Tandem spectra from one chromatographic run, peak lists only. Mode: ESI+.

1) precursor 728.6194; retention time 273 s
149.023 35
167.034 11
261.148 5
279.161 12
391.284 100
728.609 6

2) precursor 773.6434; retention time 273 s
184.075 6
376.289 16
436.309 100
773.646 60

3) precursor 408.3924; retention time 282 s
149.024 100
167.034 13
279.160 9
391.285 51

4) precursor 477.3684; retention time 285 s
59.063 32
394.240 2
445.381 1
460.272 1
477.366 100

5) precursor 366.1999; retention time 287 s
88.114 50
181.062 5
201.048 48
223.113 7
279.092 100
366.205 20

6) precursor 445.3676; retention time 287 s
59.060 15
59.071 15
385.094 76
428.336 100
428.395 20

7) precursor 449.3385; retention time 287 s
59.063 45
350.343 5
449.336 100

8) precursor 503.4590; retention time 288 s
123.117 4
364.319 5
402.364 1
430.365 15
503.454 100

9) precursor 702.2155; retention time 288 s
149.045 4
223.069 12
267.003 12
281.047 16
297.082 14
326.973 3
341.019 29
341.048 2
355.069 54
371.101 57
389.109 5
429.090 33
445.117 37
445.135 7
667.191 14
702.212 100

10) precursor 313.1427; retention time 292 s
91.056 68
149.022 100
205.082 21
313.147 48

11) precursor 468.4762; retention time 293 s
88.114 24
89.062 13
102.130 69
107.087 6
123.115 5
133.084 22
177.110 10
195.141 6
239.153 6
283.177 100
381.212 8
427.278 7
433.402 22
451.367 33
451.382 15
451.418 10
451.434 4

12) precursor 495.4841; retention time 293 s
59.062 11
373.987 8
413.269 100
478.365 6
495.486 37

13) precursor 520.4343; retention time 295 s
60.083 2
88.114 39
100.110 3
102.129 35
104.110 6
130.157 7
184.074 8
281.053 4
355.078 4
371.102 8
460.259 3
460.388 4
502.440 5
503.282 3
503.340 2
520.437 100

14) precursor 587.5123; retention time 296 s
250.178 64
407.334 7
467.353 6
509.175 3
587.507 100

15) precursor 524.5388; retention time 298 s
88.114 22
104.108 5
184.074 28
489.471 42
507.476 100

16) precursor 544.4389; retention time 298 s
59.065 6
88.115 31
100.113 5
119.090 5
135.075 9
154.123 18
167.996 8
184.081 8
227.006 9
227.084 16
255.031 14
413.261 4
413.279 13
479.292 5
486.364 8
509.335 56
527.391 6
544.439 100

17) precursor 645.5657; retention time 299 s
88.113 9
89.064 2
131.072 2
133.085 9
177.110 2
222.147 2
255.116 2
413.265 8
459.275 20
460.281 2
460.290 5
558.456 2
585.481 10
627.276 3
628.495 10
643.433 4
645.566 100

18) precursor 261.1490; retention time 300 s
98.975 100
99.980 21
101.004 7
140.002 13
141.006 19
141.039 9
158.997 7
159.035 52
159.963 5
159.997 18
160.036 34
178.058 7
198.922 8
200.973 6
201.022 13
201.061 16
201.095 6

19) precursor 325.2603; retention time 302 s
84.082 16
88.114 100
127.087 7
181.063 20
182.085 6
208.166 15
223.108 24
224.068 13
224.111 10
238.151 23
242.186 10
266.201 14
297.195 11
308.254 22
325.258 59

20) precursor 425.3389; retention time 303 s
57.074 1
59.065 1
88.115 2
102.128 1
239.148 4
240.156 2
249.154 1
255.149 1
257.113 3
277.029 1
313.177 15
338.215 4
351.237 1
365.019 1
365.274 2
369.238 16
397.316 1
425.337 100

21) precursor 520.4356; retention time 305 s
88.114 70
102.131 6
184.072 7
326.962 3
447.263 5
503.287 4
503.325 16
503.352 7
520.439 100

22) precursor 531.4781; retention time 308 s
88.116 1
141.134 1
240.226 1
381.971 1
411.321 1
458.397 3
513.334 2
514.432 1
531.478 100

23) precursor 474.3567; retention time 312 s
105.034 2
123.044 8
145.071 2
145.101 6
159.081 30
173.096 20
173.108 7
201.087 21
201.096 43
414.268 25
439.383 4
457.323 11
457.347 11
474.355 100

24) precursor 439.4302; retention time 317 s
59.067 16
83.088 9
88.113 100
100.110 14
102.130 8
209.087 7
214.949 8
240.156 8
258.947 12
352.350 29
379.309 5
398.313 41
422.368 21

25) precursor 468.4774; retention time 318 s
88.113 16
89.065 14
133.084 15
177.109 8
255.160 8
283.176 100
381.204 10
408.343 5
427.352 5
451.354 35
451.433 17
451.468 20
468.479 20

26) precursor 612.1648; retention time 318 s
88.112 7
184.072 5
207.033 15
223.064 19
266.998 19
281.051 100
297.085 48
299.073 6
355.070 94
357.070 9
371.106 11
595.156 14
612.170 98

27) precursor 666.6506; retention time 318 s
59.063 7
88.113 54
184.073 37
369.350 26
547.493 21
547.523 11
608.461 100
608.493 6
608.559 11
631.536 23
666.641 34

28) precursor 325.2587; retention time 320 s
88.113 100
112.050 5
139.014 5
140.083 17
180.169 19
242.230 29
308.261 16

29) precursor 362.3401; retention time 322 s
109.102 2
121.097 3
242.004 6
362.338 100

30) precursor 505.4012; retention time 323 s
59.063 100
167.064 8
422.276 86
427.346 50
445.357 51
470.372 59

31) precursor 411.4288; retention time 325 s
59.062 16
69.070 5
88.114 18
102.131 7
151.033 14
267.069 8
310.176 4
352.349 6
352.363 20
366.367 9
369.237 9
376.353 6
394.300 13
394.376 100
394.399 22
411.434 16

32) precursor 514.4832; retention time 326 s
88.113 81
177.117 3
328.214 14
413.272 66
436.383 11
454.391 39
497.437 6
514.488 100

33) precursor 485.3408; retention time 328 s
59.062 17
450.446 5
485.342 100

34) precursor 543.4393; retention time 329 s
59.065 28
225.008 19
226.001 28
253.036 6
483.337 4
496.297 12
508.330 100
525.382 8

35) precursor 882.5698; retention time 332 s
184.073 11
222.093 1
341.125 1
505.357 1
565.369 2
578.377 2
603.542 1
605.537 3
649.462 2
678.474 3
694.462 2
699.585 7
766.496 2
782.488 1
797.545 1
822.510 1
823.571 12
882.573 100

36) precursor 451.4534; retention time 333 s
59.064 37
60.064 6
60.083 25
71.087 6
88.114 16
102.125 7
165.092 6
352.359 100
364.213 32
368.185 14
391.273 19
433.405 20

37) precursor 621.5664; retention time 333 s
59.061 7
59.070 2
88.111 2
525.222 5
526.224 28
556.256 4
556.276 8
621.567 100

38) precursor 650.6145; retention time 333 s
88.113 19
184.071 11
228.130 4
381.399 1
538.273 3
563.516 5
650.615 100

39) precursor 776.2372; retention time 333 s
184.072 30
223.064 10
266.998 8
281.051 27
297.076 8
341.012 12
355.067 44
371.104 53
429.090 17
445.118 17
503.101 6
519.134 11
593.461 21
689.553 28
717.422 12
717.451 16
741.211 6
776.238 100

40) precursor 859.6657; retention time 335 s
184.074 11
283.022 6
283.048 1
386.139 1
413.267 10
469.326 7
504.363 1
577.522 3
599.490 1
625.516 1
758.566 2
777.534 1
796.513 1
799.448 2
799.532 1
802.516 1
802.528 1
859.662 100

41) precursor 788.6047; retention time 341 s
184.074 21
577.521 5
730.538 84
788.606 100

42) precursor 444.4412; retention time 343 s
121.103 7
139.111 12
165.091 6
185.116 91
297.244 17
315.180 9
315.248 18
427.311 13
427.380 100

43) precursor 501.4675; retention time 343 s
99.046 5
111.093 13
189.098 3
212.141 3
413.271 11
466.429 12
483.451 16
501.464 100

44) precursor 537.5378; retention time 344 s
59.063 18
88.116 1
125.095 4
399.314 2
505.428 15
505.452 20
519.510 12
519.531 5
520.452 5
537.532 100

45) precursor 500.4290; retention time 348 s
69.069 6
88.117 40
99.045 52
102.127 36
127.107 24
157.082 100
157.096 45
374.956 21
374.973 42
426.266 15
483.274 63

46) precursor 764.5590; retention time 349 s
184.072 14
413.261 3
575.495 2
579.534 21
581.455 2
623.505 7
666.460 2
704.003 2
705.458 3
705.490 3
725.547 9
726.539 2
726.570 4
743.442 1
743.480 1
756.525 1
756.551 6
764.554 100

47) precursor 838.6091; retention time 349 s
184.073 14
780.553 100
838.605 26

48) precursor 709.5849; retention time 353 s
429.365 1
496.521 3
520.509 2
526.511 16
650.513 32
709.584 100

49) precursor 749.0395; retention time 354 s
184.067 1
573.486 9
652.443 3
682.450 3
722.558 5
749.041 100

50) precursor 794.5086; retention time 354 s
184.074 100
185.074 21
605.531 16
611.439 13
635.526 5
653.545 11
699.283 10
725.568 11
735.436 43
735.563 17
735.591 15
764.532 19

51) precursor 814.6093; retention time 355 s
184.074 14
631.468 5
755.460 7
756.555 100
814.608 18

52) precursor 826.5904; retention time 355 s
146.984 5
184.073 45
621.476 8
643.473 85
725.572 6
767.473 100
767.546 9
768.530 15
768.555 41
781.571 10
782.555 5
806.566 5
808.584 32
808.632 6

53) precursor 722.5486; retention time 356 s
184.075 4
214.178 1
337.276 2
352.316 1
385.274 2
386.258 1
386.275 2
462.804 4
502.504 6
503.515 3
520.513 4
581.490 8
581.508 3
682.444 1
693.007 5
704.475 1
705.475 5
722.545 100

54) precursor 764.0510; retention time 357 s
184.074 43
542.492 12
579.536 25
619.470 17
620.455 6
623.499 44
666.481 27
667.485 4
725.558 100
726.567 12
743.453 17
744.443 4
764.043 30

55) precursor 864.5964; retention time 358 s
184.074 13
806.571 100
864.600 53

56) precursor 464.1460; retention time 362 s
73.048 4
147.065 7
326.984 9
341.019 12
342.019 12
343.017 71
431.087 66
447.119 100
464.146 42

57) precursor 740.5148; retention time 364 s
184.074 53
557.516 12
599.504 100
681.498 25
738.147 4

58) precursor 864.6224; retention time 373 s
184.073 11
806.571 100
864.622 19

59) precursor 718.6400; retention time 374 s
125.001 7
184.074 100
185.076 40
700.583 11
716.301 6

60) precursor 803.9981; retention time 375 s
184.074 59
185.077 5
621.486 90
745.480 100
758.576 29
780.558 5
782.577 68
783.575 98
784.581 50
802.026 4

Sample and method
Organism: Mus musculus
Study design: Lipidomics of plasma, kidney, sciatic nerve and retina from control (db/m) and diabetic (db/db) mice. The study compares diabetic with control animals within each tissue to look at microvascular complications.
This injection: genotype: db/m; enos background: +/+; material: plasma; health: control
Project: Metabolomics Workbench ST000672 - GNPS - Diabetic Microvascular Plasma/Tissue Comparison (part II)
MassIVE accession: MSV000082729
